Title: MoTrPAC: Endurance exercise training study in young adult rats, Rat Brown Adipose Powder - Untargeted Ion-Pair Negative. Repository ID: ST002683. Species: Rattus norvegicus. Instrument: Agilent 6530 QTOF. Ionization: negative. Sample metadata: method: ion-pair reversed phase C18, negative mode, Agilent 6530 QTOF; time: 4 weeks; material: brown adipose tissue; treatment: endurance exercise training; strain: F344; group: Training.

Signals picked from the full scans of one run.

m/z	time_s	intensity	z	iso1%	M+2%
535.141	75	9.1e3	-	-	-
750.198	75	8.4e3	-	-	-
794.244	75	7.3e3	-	-	-
765.227	75	5.6e3	-	-	-
459.141	75	2.8e3	-	-	-
528.106	75	2.4e3	-	-	-
778.135	75	2.3e3	-	-	-
339.064	76	8.7e3	-	-	-
1140.267	76	8.2e3	-	-	-
787.171	76	6.1e3	-	-	-
508.124	76	5.7e3	-	-	-
875.213	76	5.4e3	-	-	-
715.110	76	3.5e3	-	-	-
521.033	76	3.3e3	-	-	-
616.131	77	8.0e3	-	-	-
741.145	77	6.1e3	-	-	-
299.104	77	3.6e3	-	-	-
873.230	77	3.5e3	-	-	-
503.048	77	3.5e3	-	-	-
464.079	77	2.2e3	-	-	-
720.162	78	9.3e3	-	-	-
845.176	78	8.4e3	-	-	-
595.148	78	7.5e3	-	-	-
304.071	78	5.0e3	-	-	-
81.954	78	2.7e3	-	-	-
376.035	78	2.5e3	-	-	-
666.209	78	2.3e3	-	-	-
71.015	78	2.1e3	-	-	-
1023.330	79	7.6e3	-	-	-
466.124	79	6.5e3	1	20	-
271.004	79	6.2e3	-	-	-
286.061	79	3.7e3	-	-	-
89.025	79	3.3e3	-	-	-
278.981	79	2.6e3	-	-	-
118.051	80	1.0e4	-	-	-
649.298	80	8.6e3	-	-	-
261.132	80	8.3e3	-	-	-
255.078	80	7.0e3	-	-	-
291.045	80	5.3e3	-	-	-
174.089	80	5.1e3	-	-	-
426.132	80	4.0e3	-	-	-
714.276	80	4.0e3	-	-	-
131.082	80	3.8e3	-	-	-
669.207	80	2.5e3	-	-	-
283.114	81	7.9e3	-	-	-
327.124	81	7.2e3	-	-	-
396.119	81	5.6e3	-	-	-
166.030	81	5.3e3	-	-	-
277.060	81	4.6e3	-	-	-
1045.011	81	3.9e3	-	-	-
430.149	81	3.7e3	-	-	-
408.132	81	3.3e3	-	-	-
298.115	81	3.3e3	-	-	-
189.088	81	2.9e3	-	-	-
157.037	81	2.6e3	-	-	-
334.081	81	2.2e3	-	-	-
472.179	81	2.2e3	-	-	-
345.100	81	2.1e3	-	-	-
114.057	82	7.8e3	-	-	-
411.096	82	6.6e3	-	-	-
119.036	82	2.6e3	-	-	-
98.008	83	8.7e3	-	-	-
169.007	83	4.0e3	-	-	-
271.107	83	3.1e3	-	-	-
163.061	83	2.8e3	-	-	-
313.129	84	4.8e3	-	-	-
280.140	84	4.3e3	-	-	-
270.112	84	4.0e3	-	-	-
307.075	84	3.9e3	-	-	-
310.028	84	3.1e3	-	-	-
293.063	84	2.6e3	-	-	-
168.044	85	1.0e4	-	-	-
121.089	85	8.0e3	-	-	-
510.120	85	5.4e3	-	-	-
647.165	85	4.7e3	-	-	-
243.063	85	4.1e3	-	-	-
506.143	85	3.7e3	-	-	-
320.076	85	3.6e3	-	-	-
448.092	85	3.0e3	-	-	-
425.147	85	2.6e3	-	-	-
103.041	85	2.4e3	-	-	-
239.115	85	2.2e3	-	-	-
57.036	85	2.2e3	-	-	-
314.029	86	1.0e4	-	-	-
299.138	86	8.3e3	1	18	-
605.117	86	7.1e3	-	-	-
214.182	86	5.3e3	-	-	-
383.097	86	5.2e3	-	-	-
142.999	86	5.0e3	-	-	-
788.181	86	4.0e3	-	-	-
768.117	86	3.6e3	-	-	-
346.057	86	3.4e3	-	-	-
211.002	86	3.2e3	-	-	-
349.092	86	3.1e3	-	-	-
313.011	86	2.9e3	-	-	-
287.007	86	2.9e3	-	-	-
406.149	86	2.8e3	-	-	-
318.987	86	2.7e3	-	-	-
669.144	86	2.5e3	-	-	-
284.091	86	2.4e3	-	-	-
436.058	86	2.3e3	-	-	-
810.165	86	2.3e3	-	-	-
294.030	86	2.2e3	-	-	-
260.149	86	2.2e3	-	-	-
430.089	86	2.2e3	-	-	-
279.074	87	9.4e3	1	21	-
99.010	87	5.9e3	-	-	-
129.020	87	5.1e3	-	-	-
296.136	87	4.9e3	-	-	-
331.119	87	4.0e3	-	-	-
418.138	87	3.7e3	1	26	-
611.144	87	3.7e3	1	32	-
111.009	87	3.4e3	-	-	-
431.094	87	2.5e3	-	-	-
316.034	87	2.3e3	-	-	-
354.108	87	2.3e3	-	-	-
295.047	87	2.2e3	-	-	-
351.093	87	2.2e3	-	-	-
790.097	87	2.1e3	-	-	-
274.062	88	7.1e3	-	-	-
198.075	88	6.9e3	-	-	-
112.989	88	6.4e3	-	-	-
226.084	88	5.5e3	-	-	-
343.163	88	4.6e3	-	-	-
355.059	88	4.3e3	-	-	-
61.990	88	3.8e3	-	-	-
361.078	88	3.3e3	-	-	-
356.066	89	4.1e3	-	-	-
374.037	89	3.6e3	-	-	-
232.013	89	3.0e3	-	-	-
412.118	89	2.9e3	-	-	-
395.013	89	2.5e3	-	-	-
442.074	89	2.3e3	-	-	-
459.047	89	2.1e3	-	-	-
292.034	90	4.5e3	-	-	-
377.043	90	2.4e3	-	-	-
437.062	90	2.2e3	-	-	-
456.039	91	3.0e3	-	-	-
222.015	95	6.1e3	-	-	-
627.098	95	4.3e3	-	-	-
643.066	95	2.4e3	-	-	-
806.066	95	2.3e3	-	-	-
665.050	95	2.2e3	-	-	-
486.079	96	3.6e3	1	40	-
649.080	96	2.5e3	-	-	-
290.946	96	2.3e3	-	-	-
931.116	96	2.1e3	-	-	-
281.031	97	9.6e3	-	-	-
239.938	97	3.4e3	-	-	-
909.135	97	2.5e3	-	-	-
444.032	98	8.1e3	-	-	-
460.001	98	4.9e3	1	38	-
379.000	98	4.6e3	-	-	-
298.002	98	4.1e3	-	-	-
466.014	98	3.8e3	-	-	-
318.985	98	3.3e3	-	-	-
601.019	98	3.3e3	-	-	-
477.973	98	3.0e3	-	-	-
422.963	98	2.5e3	-	-	-
585.051	98	2.4e3	-	-	-
607.032	99	3.7e3	-	-	-
623.001	99	2.9e3	-	-	-
542.002	99	2.7e3	-	-	-
786.001	99	2.1e3	-	-	-
383.097	100	4.2e3	-	-	-
255.953	100	3.0e3	-	-	-
352.020	100	2.4e3	-	-	-
257.948	100	2.3e3	-	-	-
319.984	101	8.8e3	1	11	-
401.986	101	4.3e3	-	-	-
337.955	101	3.8e3	-	-	-
274.020	101	2.4e3	-	-	-
419.960	101	2.4e3	-	-	-
395.972	101	2.3e3	-	-	-
286.982	102	3.1e3	-	-	-
269.010	104	3.3e3	-	-	-
193.023	104	3.2e3	-	-	-
308.966	104	2.5e3	-	-	-
195.998	104	2.4e3	-	-	-
245.031	105	3.4e3	-	-	-
358.038	105	2.2e3	-	-	-
282.053	106	4.6e3	-	-	-
491.019	106	3.2e3	-	-	-
408.005	106	3.1e3	-	-	-
311.046	106	4.4e3	-	-	-
211.002	106	3.0e3	-	-	-
415.033	106	2.9e3	-	-	-
573.018	106	2.2e3	-	-	-
375.135	107	1.0e4	1	24	-
395.062	107	7.4e3	1	20	-
326.002	107	4.2e3	-	-	-
490.010	107	3.9e3	-	-	-
312.051	107	3.9e3	-	-	-
413.035	107	3.9e3	-	-	-
559.068	107	3.7e3	1	34	-
263.985	107	3.5e3	-	-	-
401.080	107	3.3e3	-	-	-
565.994	107	3.2e3	1	48	-
497.037	107	2.6e3	-	-	-
659.045	107	2.5e3	-	-	-
